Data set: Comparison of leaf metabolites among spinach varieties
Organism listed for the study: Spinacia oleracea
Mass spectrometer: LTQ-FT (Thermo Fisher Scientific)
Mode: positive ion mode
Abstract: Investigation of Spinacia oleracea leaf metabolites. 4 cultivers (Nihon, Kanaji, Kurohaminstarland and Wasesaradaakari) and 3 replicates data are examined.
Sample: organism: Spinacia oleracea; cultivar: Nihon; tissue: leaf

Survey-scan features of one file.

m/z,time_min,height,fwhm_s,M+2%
692.365,25.02,6.1e4,11,-
523.144,25.09,1.5e5,7,-
507.113,25.16,9.1e5,9,-
556.097,25.24,5.4e4,13,-
537.133,25.27,4.0e5,11,41
376.038,25.27,3.1e5,81,72
235.180,25.27,1.9e5,40,-
537.141,25.27,1.3e5,13,-
538.135,25.27,9.9e4,11,-
537.123,25.30,7.7e6,11,2
1073.240,25.30,1.1e6,11,18
268.562,25.30,2.6e5,11,-
268.564,25.30,9.1e4,11,-
268.558,25.30,7.0e4,11,-
1090.267,25.30,5.2e4,13,-
268.566,25.33,6.7e4,13,-
677.281,25.43,3.5e5,9,-
523.108,25.60,5.7e4,49,-
407.217,25.75,5.9e4,6,-
407.720,25.78,1.2e5,8,-
765.297,25.92,1.9e5,11,12
380.032,25.95,7.1e4,51,-
266.232,25.98,5.2e4,21,-
1265.578,26.02,5.9e4,7,-
609.144,26.11,7.3e4,12,-
235.181,26.14,1.4e5,14,-
665.389,26.30,8.5e4,10,-
1265.578,26.41,4.6e5,9,25
1266.080,26.41,1.0e5,9,-
1282.605,26.41,1.0e5,12,23
503.336,26.41,8.2e4,19,-
811.417,26.41,6.9e4,70,-
1119.520,26.41,6.1e4,9,-
672.779,26.41,5.9e4,9,-
653.134,26.41,5.5e4,9,-
224.185,26.45,6.8e4,14,-
266.232,26.45,5.6e4,21,-
807.344,26.54,1.2e5,12,-
1133.536,26.58,2.1e5,10,18
679.368,26.58,1.8e5,19,-
1150.563,26.58,1.8e5,10,-
380.032,26.58,7.1e4,24,-
987.478,26.58,6.1e4,14,-
825.427,26.58,5.3e4,12,-
540.612,26.65,5.3e4,105,-
987.443,26.81,1.4e5,13,15
825.390,26.85,2.1e5,13,10
1004.470,26.85,7.9e4,13,-
521.092,27.02,5.7e6,13,2
378.035,27.02,2.2e5,30,-
260.546,27.02,1.8e5,13,-
260.550,27.02,6.0e4,13,-
260.542,27.02,5.9e4,13,-
1041.179,27.05,5.6e5,15,17
380.032,27.12,6.5e4,34,-
957.469,27.21,1.5e5,7,-
974.496,27.21,1.4e5,9,-
663.374,27.21,1.2e5,7,-
795.416,27.21,8.9e4,7,-
487.342,27.21,5.6e4,7,-
1235.569,27.35,1.6e5,9,25
1252.595,27.35,7.2e4,9,-
706.453,27.35,5.3e4,16,-
706.636,27.38,5.7e4,11,-
706.544,27.38,5.5e4,26,-
378.035,27.42,2.4e5,24,-
943.490,27.48,1.8e5,9,-
1120.553,27.57,1.3e5,9,-
1103.527,27.57,1.1e5,9,-
679.368,27.57,1.0e5,9,-
380.032,27.57,7.0e4,23,-
235.181,27.60,1.5e5,9,-
1092.558,27.70,8.6e4,9,-
913.479,27.70,6.8e4,11,-
649.394,27.70,6.5e4,11,-
1307.589,27.73,1.2e5,9,-
823.375,27.84,4.8e5,14,15
1002.455,27.84,1.3e5,9,15
985.428,27.84,1.1e5,10,18
1009.189,27.84,9.1e4,5,-
505.084,27.84,6.6e4,9,-
505.097,27.87,1.2e6,9,2
376.038,27.87,3.4e5,126,70
380.032,27.87,7.7e4,18,-
1039.199,27.90,1.4e5,7,-
535.108,27.96,2.6e6,13,3
267.554,27.96,6.8e4,10,-
1069.209,28.00,4.5e5,10,19
535.095,28.00,2.0e5,13,3
535.123,28.00,6.3e4,13,-
714.471,28.00,5.5e4,46,-
593.114,28.07,8.8e4,10,-
809.396,28.10,2.3e5,19,-
714.370,28.10,6.5e4,56,-
714.270,28.10,5.3e4,33,-
971.449,28.20,3.1e5,21,21
988.475,28.20,1.4e5,23,-
235.181,28.42,1.5e5,14,-
380.032,28.42,7.5e4,31,-
376.038,28.51,3.3e5,47,-
1409.618,28.51,1.3e5,10,-
1426.646,28.51,6.2e4,10,-
1307.587,28.62,3.7e5,13,31
1324.614,28.62,7.7e4,15,-
1076.562,28.76,1.0e5,6,-
897.484,28.76,5.8e4,6,-
380.032,28.76,5.6e4,19,-
1175.545,28.86,1.2e5,12,-
1192.573,28.86,8.8e4,10,-
607.128,28.99,5.4e4,9,-
969.432,29.03,7.7e4,14,-
807.379,29.06,8.8e4,14,-
986.459,29.06,6.3e4,14,-
347.076,29.25,5.2e4,8,-
669.144,29.32,2.9e5,9,-
809.395,29.44,1.1e5,15,-
971.448,29.44,5.6e4,15,-
988.474,29.47,5.6e4,15,-
378.035,29.51,2.4e5,78,-
663.302,29.54,9.7e4,9,-
699.155,29.65,1.0e6,10,7
376.038,29.68,2.8e5,37,-
944.521,29.78,9.4e4,9,-
1277.576,29.90,1.2e5,7,-
669.144,29.98,5.7e4,9,-
378.035,30.11,2.1e5,30,-
699.155,30.29,6.6e4,12,-
683.160,30.29,6.1e4,10,-
378.035,30.35,2.3e5,14,33
810.916,30.35,1.6e5,849,-
439.356,30.38,7.1e4,13,-
793.400,30.48,1.4e5,26,-
439.357,30.52,1.1e5,22,-
376.038,30.57,2.6e5,11,-
972.480,30.57,1.2e5,28,14
713.170,30.64,3.6e5,10,8
376.038,30.78,3.1e5,84,-
378.035,30.78,2.2e5,37,-
645.291,30.88,7.1e5,10,5
807.956,30.96,6.7e4,15,-
683.160,30.99,1.8e5,10,-
731.291,31.25,3.7e5,12,9
807.957,31.25,8.1e4,36,-
807.790,31.25,5.9e4,38,-
376.038,31.28,2.9e5,20,-
811.417,31.42,7.5e4,845,-
378.035,31.87,2.4e5,65,-
667.128,31.90,1.2e5,10,-
376.038,32.08,3.0e5,64,-
235.181,32.21,1.6e5,11,-
697.139,32.27,6.1e5,12,8
378.035,32.35,2.2e5,28,-
810.414,32.35,2.0e5,857,-
235.180,32.51,1.4e5,12,-
376.038,32.78,2.8e5,151,-
316.284,32.78,1.7e5,9,-
378.035,32.81,2.1e5,39,-
992.954,32.94,6.5e4,56,-
697.139,33.01,6.1e4,13,-
651.134,33.30,6.4e4,10,-
235.181,33.33,1.5e5,15,-
711.154,33.36,1.6e5,12,11
993.154,33.43,5.9e4,70,-
378.035,33.50,2.2e5,27,-
540.946,33.61,6.5e4,383,-
681.144,33.74,2.8e5,10,8
235.180,34.26,1.7e5,11,-
378.035,34.80,2.1e5,75,30
809.394,35.78,5.6e4,13,-
1092.315,35.82,8.8e4,20,-
1092.064,35.82,6.1e4,16,-
266.232,35.86,6.8e4,41,-
677.373,35.97,2.7e5,11,-
694.400,36.01,2.7e5,11,-
376.038,36.22,2.7e5,109,-
404.206,36.22,7.2e4,8,-
380.032,36.22,6.8e4,100,-
266.232,36.25,1.5e5,23,-
387.180,36.32,1.8e5,10,-
404.206,36.32,1.5e5,10,-
790.379,36.32,6.6e4,10,-
249.206,36.32,6.4e4,18,-
762.210,36.32,5.7e4,14,60
253.088,36.53,2.5e5,20,-
253.089,36.56,1.2e5,5,-
253.085,36.59,4.9e6,12,1
505.164,36.59,9.2e5,9,-
126.543,36.59,1.2e5,14,-
126.543,36.61,1.1e5,12,-
126.542,36.61,6.9e4,12,-
254.089,36.70,2.5e5,12,-
677.373,36.70,1.3e5,9,-
694.400,36.70,1.1e5,9,-
540.946,36.79,6.5e4,124,-
476.277,36.82,6.2e4,9,-
599.409,36.96,1.7e5,14,10
266.232,37.08,5.2e4,23,-
376.038,37.20,2.7e5,32,-
380.032,37.20,7.1e4,37,-
376.038,37.37,2.7e5,13,-
235.180,37.48,1.8e5,364,-
376.038,37.55,2.5e5,12,88
518.324,37.65,2.1e5,12,-
518.324,38.32,1.8e5,10,-
376.038,38.49,2.9e5,55,-
380.032,38.60,7.4e4,59,-
378.035,38.85,2.4e5,51,-
235.180,38.85,1.9e5,53,-
380.032,38.85,7.4e4,15,-
469.353,39.00,6.0e4,57,-
376.038,39.03,2.9e5,30,-
478.292,39.14,9.1e4,12,-
376.038,39.28,2.8e5,15,-
1102.818,39.28,6.9e4,11,-
1102.567,39.28,5.7e4,15,-
376.038,39.39,2.5e5,9,-
376.038,39.49,2.8e5,13,-
540.946,39.49,6.6e4,330,-
599.409,39.52,3.9e5,13,9
835.533,39.52,6.0e4,338,-
380.032,39.56,7.1e4,64,-
378.035,39.79,2.1e5,54,-
478.292,39.79,7.0e4,10,-
469.353,39.82,5.3e4,25,-
380.032,40.14,6.4e4,23,-
520.339,40.23,1.9e5,13,-
378.035,40.23,1.9e5,17,-
432.238,40.26,3.0e5,13,-
415.211,40.26,2.6e5,11,-
846.442,40.26,8.4e4,9,-
790.242,40.26,6.2e4,14,105
446.253,40.26,6.1e4,14,-
1023.484,40.26,5.4e4,14,-
599.409,40.32,5.6e4,15,-
532.348,40.49,9.5e4,10,-
376.038,40.63,3.0e5,25,-
932.630,40.63,7.3e4,260,-
469.353,40.66,5.8e4,50,-
235.180,40.70,1.7e5,19,-
520.339,40.97,1.5e5,14,-
376.038,41.04,2.9e5,28,-
540.612,41.04,8.7e4,553,-
380.032,41.04,6.9e4,65,-
532.348,41.07,1.6e5,13,-
515.321,41.07,1.5e5,13,-
583.414,41.24,2.0e6,15,7
291.708,41.24,6.7e4,15,-
584.427,41.24,6.0e4,15,-
380.032,41.53,7.2e4,7,-
454.292,41.75,1.1e5,11,-
378.035,41.78,2.3e5,119,-
235.180,41.78,2.1e5,81,-
380.032,41.78,7.2e4,15,-
469.353,41.78,5.3e4,60,-
235.181,42.36,1.7e5,10,-
235.180,42.97,2.0e5,32,-
488.271,42.97,6.5e4,129,-
955.620,43.20,3.6e5,132,-
954.594,43.20,5.4e4,24,-
775.536,43.24,3.3e5,113,-
613.465,43.24,5.7e4,83,-
378.035,43.27,4.0e5,127,-
756.554,43.27,2.6e5,95,-
1118.723,43.27,8.7e4,142,-
235.181,43.34,2.0e5,22,-
786.601,43.37,9.1e5,81,14
937.590,43.40,3.7e5,97,19
786.566,43.40,9.2e4,77,-
760.585,43.40,9.2e4,93,-
613.483,43.44,8.8e5,99,1
496.340,43.54,1.6e5,16,-
954.617,43.67,6.6e5,132,-
376.038,43.67,5.0e5,283,-
380.032,43.67,1.2e5,42,-
956.623,43.67,1.2e5,109,-
1119.726,43.67,6.0e4,140,-
654.510,43.67,5.8e4,89,-
236.184,43.67,5.3e4,12,-
954.565,43.81,6.3e4,132,-
522.356,43.94,6.4e4,14,-
235.181,43.97,2.4e5,12,-
380.032,44.08,9.9e4,12,-
235.181,44.28,1.6e5,8,-
235.180,44.45,2.1e5,33,-
380.032,44.45,8.6e4,16,-
378.035,44.75,2.6e5,33,-
380.032,44.79,8.0e4,22,-
235.180,44.89,2.2e5,14,-
380.032,44.92,7.7e4,10,-
378.035,45.12,2.5e5,47,-
235.180,45.12,2.0e5,74,-
380.032,45.12,7.8e4,17,-
235.180,45.35,1.8e5,11,-
380.032,45.44,7.7e4,42,-
540.947,45.84,6.2e4,239,-
378.035,45.88,2.2e5,23,-
380.032,46.49,6.9e4,42,-
601.425,46.77,4.5e5,38,8
235.181,46.93,1.4e5,8,-
380.032,47.02,7.4e4,24,-
716.522,47.05,2.1e5,95,9
235.180,47.12,1.8e5,33,-
235.180,47.35,2.0e5,18,-
380.032,47.55,7.8e4,12,-
235.180,47.65,2.1e5,71,-
583.415,47.84,7.7e4,11,-
380.032,47.87,1.0e5,59,-
601.426,48.01,6.5e5,35,9
376.038,48.01,4.0e5,245,85
1101.698,48.01,8.1e4,120,-
1355.783,48.01,6.8e4,59,38
747.505,48.04,6.6e5,44,14
764.531,48.04,4.6e5,73,16
778.548,48.07,1.6e5,46,-
567.441,48.07,5.5e4,33,-
585.452,48.10,1.0e6,46,9
626.479,48.19,9.1e4,44,-
779.551,48.19,7.6e4,52,-
769.487,48.19,7.5e4,71,-
643.588,48.45,1.3e5,59,-
666.604,48.45,8.4e4,59,-
885.555,48.48,1.1e5,67,-
380.032,49.18,7.3e4,16,-
377.041,49.38,5.6e4,10,-
235.180,49.73,2.1e5,25,-
380.032,49.73,8.5e4,42,-
380.032,50.08,7.8e4,10,-
378.035,50.11,2.8e5,50,-
615.498,50.49,5.7e4,31,-
377.041,50.49,5.5e4,66,-
235.181,50.52,2.0e5,16,-
794.578,50.52,1.4e5,39,-
795.581,50.66,6.4e4,41,-
235.180,50.83,2.9e5,29,-
380.032,50.83,1.0e5,33,-
619.436,50.86,1.2e5,12,-
618.429,50.86,5.7e4,12,-
236.184,50.93,5.4e4,10,-
378.035,50.96,3.6e5,45,-
380.032,50.96,1.1e5,23,-
742.538,51.00,8.5e4,107,-
810.917,51.10,7.7e4,279,-
235.180,51.27,2.9e5,24,-
607.274,51.30,6.8e4,26,-
607.291,51.36,7.9e5,27,6
609.280,51.55,4.8e5,1471,7
376.038,51.55,4.8e5,141,-
378.035,51.55,4.0e5,44,-
235.180,51.55,3.1e5,24,-
1123.679,51.55,2.1e5,254,-
235.180,51.80,2.8e5,15,-
235.180,51.96,3.1e5,13,-
378.035,51.99,4.1e5,13,30
377.041,51.99,7.6e4,86,74
401.284,52.18,6.2e4,12,-
235.180,52.38,3.0e5,24,-
377.041,52.38,6.4e4,14,-
378.035,52.42,3.6e5,61,30
235.180,52.76,2.8e5,29,-
377.041,52.76,5.5e4,29,-
380.032,53.09,8.6e4,9,-
378.035,53.16,2.9e5,16,-
235.181,53.16,2.7e5,7,-
377.041,53.16,5.5e4,22,-
599.409,53.22,7.9e5,18,9
235.180,53.22,2.5e5,21,-
617.420,53.22,2.0e5,16,9
766.547,53.25,9.8e4,24,-
235.180,53.40,2.3e5,23,-
380.032,53.40,9.1e4,32,-
583.414,53.58,7.5e4,21,-
601.425,53.63,6.7e4,16,-
235.181,53.66,2.5e5,7,-
615.404,53.66,6.2e4,21,-
376.038,53.84,3.7e5,79,93
235.180,53.88,2.4e5,17,-
380.032,53.88,7.8e4,38,-
376.038,53.97,2.9e5,14,-
235.181,54.07,1.9e5,12,-
793.566,54.14,8.7e4,45,-
613.483,54.31,1.8e5,29,7
792.563,54.45,2.0e5,45,-
806.578,54.45,7.7e4,41,13
235.180,54.66,2.4e5,17,-
380.032,54.66,8.1e4,21,-
378.035,54.80,2.9e5,60,-
235.180,54.80,2.6e5,21,-
380.032,54.80,1.0e5,23,-
1123.679,54.87,1.6e5,36,21
376.038,55.07,6.1e5,40,86
540.612,55.07,1.8e5,19,-
235.180,55.11,2.8e5,41,-
235.181,55.45,2.3e5,11,-
236.184,55.57,5.8e4,7,-
380.032,55.60,1.4e5,27,-
235.180,55.69,3.7e5,18,-
235.180,55.92,3.4e5,12,-
378.035,56.01,6.4e5,54,28
235.180,56.01,3.5e5,9,-
376.042,56.04,6.8e4,34,-
810.398,56.29,5.6e4,7,-
380.032,56.43,1.6e5,18,-
236.184,56.43,6.5e4,28,-
609.291,56.46,7.4e4,12,-
235.181,56.52,3.2e5,7,-
378.035,56.55,5.6e5,26,-
235.180,56.58,3.5e5,25,-
380.032,56.58,1.7e5,9,-
